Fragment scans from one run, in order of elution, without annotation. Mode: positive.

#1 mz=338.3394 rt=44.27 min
321.342 [1.000]
320.336 [0.159]
303.359 [0.496]
254.298 [0.106]
240.205 [0.091]
212.177 [0.070]
149.161 [0.044]

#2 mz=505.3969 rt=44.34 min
497.025 [0.053]
488.558 [0.040]
487.523 [1.000]
459.407 [0.190]
449.310 [0.168]
447.330 [0.209]
445.474 [0.120]
406.499 [0.047]
307.328 [0.041]
195.160 [0.081]
153.184 [0.047]
123.158 [0.043]

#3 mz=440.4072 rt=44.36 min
440.412 [0.663]
423.372 [0.043]
422.389 [0.041]
384.294 [0.088]
340.325 [1.000]
300.311 [0.197]
283.259 [0.121]

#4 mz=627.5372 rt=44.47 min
609.434 [0.109]
341.303 [0.547]
314.327 [1.000]
269.164 [0.043]

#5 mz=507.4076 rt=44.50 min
490.395 [0.054]
489.482 [1.000]
471.447 [0.121]
451.327 [0.089]
447.423 [0.042]

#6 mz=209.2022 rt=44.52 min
191.047 [1.000]
167.046 [0.629]
149.042 [0.906]
139.156 [0.100]

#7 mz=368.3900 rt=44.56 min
353.319 [0.204]
351.392 [0.138]
350.359 [1.000]
326.331 [0.070]
324.360 [0.472]
313.338 [0.041]
312.241 [0.209]
310.388 [0.170]
298.350 [0.044]
285.263 [0.078]
281.229 [0.041]
270.296 [0.781]

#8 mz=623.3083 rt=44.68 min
606.159 [0.195]
567.348 [1.000]
511.278 [0.101]
322.049 [0.051]
267.213 [0.089]

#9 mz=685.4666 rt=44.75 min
668.475 [0.761]
667.547 [1.000]
629.383 [0.362]
627.537 [0.194]
626.516 [0.487]
496.499 [0.231]
495.483 [0.193]
475.422 [0.394]
431.068 [0.439]
430.145 [0.299]
428.977 [0.242]
411.040 [0.214]
384.224 [0.405]
284.193 [0.265]

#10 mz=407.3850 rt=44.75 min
389.380 [0.406]
165.163 [0.243]
155.106 [0.333]
151.148 [0.438]
137.132 [0.619]
137.095 [0.325]
127.074 [0.214]
123.116 [0.966]
121.101 [0.284]
113.059 [0.618]
111.116 [0.340]
109.101 [1.000]
97.101 [0.355]
95.085 [0.582]

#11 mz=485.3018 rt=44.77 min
467.374 [0.250]
466.489 [0.190]
429.256 [0.336]
341.324 [0.234]
340.319 [1.000]
313.273 [0.196]
233.090 [0.173]
229.120 [0.286]
163.111 [0.220]
149.191 [0.167]
149.059 [0.562]
117.894 [0.171]
115.990 [0.178]
95.084 [0.291]

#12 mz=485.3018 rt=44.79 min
468.398 [1.000]
467.436 [0.641]
466.491 [0.145]
450.527 [0.112]
449.513 [0.062]
439.314 [0.089]
429.272 [0.334]
359.171 [0.068]
341.363 [0.120]
233.047 [0.066]
229.166 [0.081]
191.219 [0.062]
175.216 [0.075]
149.090 [0.067]

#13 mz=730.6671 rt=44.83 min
640.570 [0.062]
580.434 [0.048]
513.735 [0.059]
512.327 [0.048]
512.293 [0.048]
433.876 [0.054]
329.803 [0.054]
284.330 [0.262]
253.106 [0.056]
229.800 [0.064]
207.997 [0.083]
184.073 [1.000]
123.851 [0.057]
108.070 [0.057]

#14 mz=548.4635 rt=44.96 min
531.499 [0.678]
530.467 [0.587]
513.402 [0.395]
512.766 [0.076]
493.353 [1.000]
490.426 [0.044]
437.288 [0.082]

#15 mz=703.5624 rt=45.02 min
685.635 [0.220]
186.040 [0.137]
185.040 [0.312]
184.102 [1.000]

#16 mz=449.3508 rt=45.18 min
431.429 [0.434]
309.231 [0.247]
308.180 [0.222]
307.210 [0.087]
291.139 [1.000]
290.162 [0.870]
289.119 [0.400]
143.159 [0.181]
142.125 [0.732]
141.134 [0.878]
100.094 [0.154]
99.078 [0.311]
86.115 [0.174]
85.098 [0.370]

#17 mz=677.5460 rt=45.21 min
186.077 [0.131]
185.076 [0.276]
184.073 [1.000]

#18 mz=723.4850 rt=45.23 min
664.464 [0.300]
540.472 [1.000]
184.072 [0.078]
146.981 [0.124]

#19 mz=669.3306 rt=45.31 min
652.440 [1.000]
651.695 [0.844]
634.666 [0.139]
633.900 [0.120]
631.741 [0.341]
630.678 [0.255]
613.515 [0.415]
361.350 [0.144]
356.404 [0.197]
314.362 [0.242]
310.297 [0.128]
309.274 [0.258]
308.352 [0.172]
277.322 [0.118]

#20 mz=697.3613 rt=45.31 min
638.449 [1.000]
514.457 [0.880]
384.418 [0.150]
146.981 [0.079]

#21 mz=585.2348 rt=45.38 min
568.378 [0.699]
567.507 [1.000]
566.725 [0.225]
529.411 [0.772]
528.439 [0.078]
527.613 [0.087]
525.264 [0.074]
473.424 [0.159]
472.400 [0.357]
459.455 [0.071]
446.409 [0.070]
445.444 [0.117]
284.210 [0.072]
211.140 [0.107]

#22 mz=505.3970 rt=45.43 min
497.510 [0.045]
488.482 [0.111]
487.485 [1.000]
469.697 [0.063]
459.468 [0.103]
449.417 [0.113]
447.488 [0.065]
445.492 [0.097]
433.785 [0.071]
390.830 [0.052]
373.923 [0.077]
369.281 [0.066]
335.309 [0.114]
177.099 [0.056]

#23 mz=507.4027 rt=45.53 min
490.460 [0.067]
489.434 [1.000]
471.536 [0.098]
451.347 [0.080]
448.403 [0.055]

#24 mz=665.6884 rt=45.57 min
647.418 [0.500]
609.317 [0.084]
591.356 [0.387]
551.322 [0.129]
541.476 [1.000]
535.291 [0.223]
501.484 [0.117]
497.229 [0.111]
496.268 [0.091]
479.237 [0.142]
340.356 [0.704]
326.340 [0.204]
227.200 [0.362]
146.981 [0.254]

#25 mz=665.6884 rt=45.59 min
647.452 [0.726]
630.598 [0.049]
609.353 [0.316]
591.416 [0.076]
541.528 [0.140]
340.368 [1.000]
326.323 [0.273]

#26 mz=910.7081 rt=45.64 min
669.624 [0.041]
651.621 [0.750]
650.546 [1.000]
649.460 [0.180]
629.652 [0.114]
628.563 [0.073]
627.513 [0.046]
283.871 [0.043]
283.015 [0.361]

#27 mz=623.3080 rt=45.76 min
614.982 [0.046]
606.330 [1.000]
605.727 [0.540]
604.583 [0.136]
588.628 [0.048]
567.274 [0.566]
563.575 [0.062]
511.259 [0.052]
321.951 [0.407]
267.223 [0.622]
249.252 [0.046]

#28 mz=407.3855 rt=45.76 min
407.391 [1.000]
389.378 [0.285]
165.163 [0.267]
155.106 [0.349]
151.147 [0.497]
137.132 [0.531]
137.095 [0.290]
123.116 [0.688]
123.080 [0.230]
113.059 [0.811]
111.116 [0.268]
109.101 [0.701]
97.101 [0.253]
95.085 [0.434]

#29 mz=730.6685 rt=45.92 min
185.076 [0.126]
184.073 [1.000]
125.000 [0.044]

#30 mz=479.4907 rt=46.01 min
479.490 [1.000]
462.371 [0.203]
461.451 [0.259]
460.518 [0.016]
434.328 [0.030]
433.416 [0.222]
423.172 [0.065]
405.475 [0.053]
141.135 [0.020]
140.104 [0.404]

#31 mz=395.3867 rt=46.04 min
395.384 [1.000]
377.375 [0.220]
191.179 [0.235]
167.143 [0.146]
151.147 [0.327]
149.132 [0.461]
137.132 [0.252]
125.132 [0.171]
125.095 [0.284]
123.116 [0.452]
111.116 [0.339]
109.101 [0.754]
97.101 [0.374]
95.085 [0.296]

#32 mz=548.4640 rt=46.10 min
532.516 [0.086]
531.512 [0.464]
530.529 [1.000]
513.458 [0.071]
512.603 [0.166]
493.396 [0.646]
492.745 [0.078]
491.730 [0.055]
490.699 [0.058]
489.905 [0.060]
488.595 [0.097]
475.543 [0.058]
211.264 [0.103]
210.268 [0.125]

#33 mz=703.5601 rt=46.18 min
685.714 [0.200]
186.032 [0.119]
185.053 [0.282]
184.038 [1.000]

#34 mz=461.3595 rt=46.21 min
443.332 [0.583]
405.273 [0.184]
321.172 [0.810]
307.145 [1.000]
303.161 [0.283]
289.082 [0.340]
209.062 [0.244]
190.990 [0.288]
167.006 [0.172]
155.168 [0.218]
141.041 [0.417]
120.995 [0.196]
99.097 [0.228]
85.099 [0.322]

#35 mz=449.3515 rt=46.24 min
431.451 [0.638]
391.404 [0.184]
309.183 [0.352]
308.170 [0.293]
291.147 [1.000]
290.167 [0.955]
289.154 [0.396]
143.170 [0.219]
142.150 [0.697]
141.115 [0.862]
100.104 [0.148]
99.099 [0.245]
86.106 [0.150]
85.115 [0.361]

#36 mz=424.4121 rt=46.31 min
407.415 [0.615]
406.411 [1.000]
396.484 [0.125]
388.401 [0.066]
382.431 [0.114]
379.398 [0.061]
369.139 [0.218]
368.206 [0.142]
326.277 [0.424]
298.362 [0.060]
284.337 [0.119]
270.301 [0.069]
154.131 [0.165]
125.161 [0.051]

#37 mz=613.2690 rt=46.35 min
596.207 [1.000]
594.924 [0.047]
594.163 [0.041]
557.402 [0.091]
339.960 [0.137]
239.230 [0.296]

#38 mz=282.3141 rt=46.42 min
265.220 [1.000]
264.157 [0.122]
247.211 [0.603]
227.266 [0.042]
224.239 [0.040]
208.206 [0.061]
207.110 [0.050]
198.171 [0.076]
195.111 [0.043]
128.095 [0.045]

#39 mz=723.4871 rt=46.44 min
664.464 [0.278]
540.473 [1.000]
184.073 [0.055]
146.981 [0.133]

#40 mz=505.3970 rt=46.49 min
488.574 [0.043]
487.475 [1.000]
447.514 [0.047]
351.388 [0.080]

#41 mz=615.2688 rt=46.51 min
607.175 [0.053]
598.134 [1.000]
596.924 [0.122]
559.327 [0.091]
502.483 [0.047]
342.053 [0.116]
341.340 [0.048]
340.017 [0.053]
240.268 [0.047]
239.269 [0.186]

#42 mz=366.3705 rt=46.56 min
366.374 [1.000]
349.345 [0.246]
331.335 [0.229]
149.132 [0.077]
142.122 [0.066]
135.116 [0.091]
128.106 [0.063]
123.116 [0.059]
121.100 [0.060]
114.091 [0.078]
111.116 [0.100]
109.101 [0.071]
97.101 [0.124]
95.085 [0.079]

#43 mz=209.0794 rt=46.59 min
191.068 [1.000]
167.097 [0.519]
149.010 [0.875]
139.180 [0.061]

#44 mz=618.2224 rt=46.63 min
601.516 [0.458]
600.665 [1.000]
599.580 [0.862]
583.399 [0.095]
582.593 [0.134]
581.572 [0.172]
573.570 [0.108]
562.371 [0.186]
561.505 [0.113]
560.711 [0.107]
559.827 [0.122]
557.535 [0.100]
506.482 [0.115]
361.367 [0.235]

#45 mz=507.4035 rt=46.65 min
490.458 [0.060]
489.464 [1.000]
471.478 [0.103]
462.444 [0.125]
461.544 [0.088]
451.235 [0.117]
329.369 [0.050]

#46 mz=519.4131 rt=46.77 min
501.470 [1.000]
483.535 [0.073]
463.255 [0.268]
193.168 [0.052]
151.125 [0.079]

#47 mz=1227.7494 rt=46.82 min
1209.914 [1.000]
1194.812 [0.683]
1187.958 [0.513]
1115.069 [0.437]
1007.013 [0.333]
984.651 [0.336]
951.210 [0.816]
895.858 [0.356]
776.470 [0.529]
766.906 [0.483]
637.271 [0.384]
598.152 [0.381]
519.402 [0.339]
507.766 [0.531]

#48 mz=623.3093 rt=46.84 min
606.186 [1.000]
604.853 [0.066]
567.278 [0.435]
511.203 [0.042]
371.016 [0.045]
321.989 [0.294]
267.227 [0.433]

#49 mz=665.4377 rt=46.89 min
647.420 [0.492]
607.388 [0.116]
591.357 [0.434]
553.294 [0.215]
551.326 [0.217]
541.476 [1.000]
540.473 [0.296]
535.295 [0.296]
497.234 [0.172]
495.263 [0.153]
479.230 [0.094]
347.255 [0.100]
227.201 [0.085]
146.981 [0.175]

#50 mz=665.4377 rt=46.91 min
647.428 [1.000]
609.348 [0.417]
591.364 [0.094]
541.486 [0.109]

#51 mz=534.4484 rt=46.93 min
517.529 [0.262]
516.472 [1.000]
499.436 [0.103]
498.461 [0.245]
492.524 [0.074]
488.468 [0.076]
479.272 [0.200]
478.381 [0.078]
476.502 [0.098]
475.677 [0.092]
447.446 [0.086]
423.115 [0.062]
417.500 [0.061]
328.404 [0.191]

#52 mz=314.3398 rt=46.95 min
297.381 [0.081]
296.349 [1.000]

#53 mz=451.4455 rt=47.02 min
433.428 [1.000]
415.442 [0.156]
391.333 [0.059]
193.146 [0.119]
179.141 [0.066]
165.139 [0.089]
155.162 [0.062]
151.126 [0.176]
140.166 [0.091]
125.083 [0.106]
123.117 [0.124]
111.137 [0.064]
109.076 [0.105]
99.052 [0.096]

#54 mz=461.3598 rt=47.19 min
443.436 [0.101]
321.211 [0.824]
307.177 [0.834]
303.104 [0.661]
289.114 [0.809]
209.047 [0.058]
190.975 [0.058]
167.053 [0.085]
155.110 [0.556]
149.001 [0.097]
141.097 [1.000]
99.086 [0.477]
85.119 [0.486]
83.093 [0.170]

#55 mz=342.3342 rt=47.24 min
282.315 [1.000]

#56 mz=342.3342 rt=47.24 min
282.370 [1.000]

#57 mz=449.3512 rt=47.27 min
431.466 [0.686]
391.455 [0.182]
309.309 [0.379]
308.221 [0.267]
307.215 [0.071]
291.151 [1.000]
290.197 [0.965]
289.156 [0.465]
151.167 [0.098]
149.096 [0.067]
143.147 [0.171]
142.138 [0.799]
141.102 [0.990]
99.133 [0.291]

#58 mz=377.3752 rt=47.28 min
377.379 [1.000]
359.366 [0.102]
191.179 [0.176]
167.142 [0.250]
151.148 [0.102]
149.132 [0.182]
137.132 [0.162]
125.096 [0.143]
123.116 [0.379]
121.101 [0.150]
111.116 [0.151]
109.101 [0.331]
97.101 [0.188]
95.085 [0.133]

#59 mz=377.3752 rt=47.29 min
377.380 [0.697]
359.415 [1.000]
319.339 [0.076]
233.225 [0.098]
205.252 [0.072]
191.213 [0.353]
177.181 [0.102]
167.131 [0.435]
149.128 [0.133]
125.079 [0.122]
123.118 [0.175]
111.133 [0.088]
109.111 [0.151]
97.110 [0.101]

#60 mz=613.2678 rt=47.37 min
596.175 [1.000]
594.740 [0.054]
340.021 [0.180]
239.225 [0.358]

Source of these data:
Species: Homo sapiens
Mass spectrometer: LTQ Orbitrap Velos
Run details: time: 48 h; treatment: icMERS-CoV infection; material: primary human microvascular endothelial cells; extract: MPLEx chloroform phase (lipids); method: lipidomics, positive mode, HSS T3 column, LTQ Orbitrap Velos
Study: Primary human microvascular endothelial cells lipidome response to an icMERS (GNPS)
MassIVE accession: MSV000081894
